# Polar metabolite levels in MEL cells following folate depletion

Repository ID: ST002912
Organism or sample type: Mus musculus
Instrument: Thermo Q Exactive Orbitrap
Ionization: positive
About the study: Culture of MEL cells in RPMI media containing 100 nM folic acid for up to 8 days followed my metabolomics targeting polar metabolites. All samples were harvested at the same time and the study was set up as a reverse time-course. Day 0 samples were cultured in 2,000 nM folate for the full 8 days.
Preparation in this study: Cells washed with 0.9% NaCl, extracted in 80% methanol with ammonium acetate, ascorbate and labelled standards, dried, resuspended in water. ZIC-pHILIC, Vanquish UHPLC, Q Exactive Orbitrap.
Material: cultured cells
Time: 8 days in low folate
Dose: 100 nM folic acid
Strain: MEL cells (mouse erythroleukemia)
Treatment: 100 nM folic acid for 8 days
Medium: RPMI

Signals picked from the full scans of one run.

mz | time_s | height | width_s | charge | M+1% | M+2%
243.170 | 336 | 5.1e5 | 22 | - | - | -
140.126 | 336 | 2.3e5 | 152 | - | - | -
139.114 | 336 | 1.9e5 | 17 | - | - | -
133.099 | 336 | 1.6e5 | 16 | - | - | -
281.086 | 336 | 1.1e5 | 15 | - | - | -
257.153 | 336 | 9.4e4 | 7 | - | - | -
772.584 | 336 | 8.8e4 | 26 | - | - | -
648.462 | 336 | 8.3e4 | 25 | - | - | -
101.071 | 336 | 7.8e4 | 20 | - | - | -
122.071 | 336 | 7.6e4 | 7 | - | - | -
153.051 | 336 | 7.3e4 | 9 | - | - | -
214.099 | 336 | 6.9e4 | 6 | - | - | -
191.111 | 336 | 6.1e4 | 12 | - | - | -
256.227 | 336 | 6.0e4 | 7 | - | - | -
259.982 | 336 | 5.7e4 | 6 | - | - | -
221.092 | 337 | 2.3e5 | 22 | - | - | -
211.200 | 337 | 1.1e5 | 84 | - | - | -
250.051 | 337 | 7.4e4 | 7 | - | - | -
171.186 | 337 | 6.8e4 | 33 | - | - | -
323.145 | 337 | 5.9e4 | 9 | - | - | -
148.097 | 337 | 5.9e4 | 6 | - | - | -
342.170 | 337 | 5.6e4 | 7 | - | - | -
132.107 | 339 | 2.1e5 | 9 | - | - | -
144.138 | 339 | 1.8e5 | 294 | - | - | -
157.170 | 339 | 9.8e4 | 97 | - | - | -
148.025 | 339 | 7.8e4 | 13 | - | - | -
156.138 | 339 | 7.8e4 | 23 | - | - | -
127.123 | 339 | 7.5e4 | 6 | - | - | -
86.098 | 339 | 7.5e4 | 7 | - | - | -
134.109 | 339 | 7.3e4 | 17 | - | - | -
126.103 | 339 | 7.1e4 | 17 | - | - | -
288.113 | 339 | 5.9e4 | 6 | - | - | -
281.174 | 339 | 5.6e4 | 25 | - | - | -
183.149 | 340 | 1.9e5 | 56 | - | - | -
212.164 | 340 | 1.2e5 | 212 | - | - | -
247.166 | 340 | 1.0e5 | 136 | - | - | -
228.142 | 340 | 8.1e4 | 30 | - | - | -
747.571 | 340 | 7.5e4 | 6 | - | - | -
136.022 | 340 | 6.1e4 | 23 | - | - | -
253.979 | 340 | 6.1e4 | 7 | - | - | -
230.175 | 340 | 5.7e4 | 6 | - | - | -
238.228 | 340 | 5.5e4 | 7 | - | - | -
164.092 | 342 | 7.1e4 | 7 | - | - | -
216.196 | 342 | 6.1e4 | 10 | - | - | -
203.184 | 342 | 6.1e4 | 9 | - | - | -
187.108 | 342 | 5.6e4 | 6 | - | - | -
620.436 | 343 | 1.1e5 | 65 | - | - | -
210.196 | 344 | 7.3e5 | 184 | - | - | -
330.060 | 344 | 1.3e5 | 53 | - | - | -
128.045 | 344 | 1.3e5 | 12 | - | - | -
240.142 | 344 | 1.1e5 | 88 | - | - | -
138.055 | 344 | 8.6e4 | 12 | - | - | -
123.040 | 344 | 7.2e4 | 14 | - | - | -
434.334 | 344 | 6.2e4 | 4 | - | - | -
126.128 | 344 | 5.7e4 | 13 | - | - | -
143.040 | 344 | 5.5e4 | 10 | - | - | -
156.102 | 344 | 5.5e4 | 16 | - | - | -
257.152 | 346 | 9.5e4 | 11 | - | - | -
88.051 | 346 | 9.2e4 | 14 | - | - | -
76.076 | 346 | 8.5e4 | 10 | - | - | -
158.137 | 346 | 8.2e4 | 107 | - | - | -
184.133 | 346 | 7.1e4 | 7 | - | - | -
178.072 | 346 | 5.8e4 | 13 | - | - | -
258.170 | 346 | 5.7e4 | 9 | - | - | -
140.082 | 347 | 1.1e5 | 7 | - | - | -
318.227 | 347 | 7.2e4 | 6 | - | - | -
145.097 | 347 | 6.8e4 | 10 | - | - | -
354.227 | 347 | 5.9e4 | 9 | - | - | -
122.071 | 347 | 5.6e4 | 10 | - | - | -
297.165 | 349 | 3.2e5 | 19 | - | - | -
144.175 | 349 | 6.8e4 | 12 | - | - | -
344.163 | 350 | 1.6e5 | 25 | 1 | 29 | -
133.134 | 350 | 7.5e4 | 19 | - | - | -
242.175 | 350 | 5.5e4 | 9 | - | - | -
162.083 | 352 | 1.9e5 | 10 | - | - | -
98.096 | 352 | 1.2e5 | 68 | - | - | -
342.227 | 352 | 7.9e4 | 9 | - | - | -
211.169 | 352 | 5.8e4 | 7 | - | - | -
282.222 | 352 | 5.6e4 | 4 | - | - | -
234.097 | 353 | 7.2e5 | 25 | 1 | 11 | -
274.089 | 353 | 1.7e5 | 16 | - | - | -
238.180 | 353 | 6.6e4 | 10 | - | - | -
279.093 | 353 | 6.1e4 | 9 | - | - | -
168.150 | 353 | 5.9e4 | 9 | - | - | -
267.195 | 353 | 5.7e4 | 10 | - | - | -
162.069 | 355 | 1.9e5 | 14 | - | - | -
184.058 | 355 | 1.8e5 | 23 | - | - | -
132.097 | 355 | 1.6e5 | 10 | - | - | -
160.181 | 355 | 7.3e4 | 9 | - | - | -
340.268 | 355 | 7.0e4 | 19 | - | - | -
126.054 | 356 | 4.6e5 | 17 | - | - | -
131.162 | 356 | 1.9e5 | 30 | - | - | -
273.119 | 356 | 1.3e5 | 13 | - | - | -
91.743 | 356 | 8.9e4 | 19 | - | - | -
570.457 | 356 | 8.9e4 | 13 | - | - | -
139.113 | 356 | 8.4e4 | 6 | - | - | -
250.051 | 356 | 7.1e4 | 13 | - | - | -
113.048 | 356 | 7.1e4 | 9 | - | - | -
171.186 | 356 | 6.9e4 | 9 | - | - | -
300.120 | 356 | 6.4e4 | 23 | - | - | -
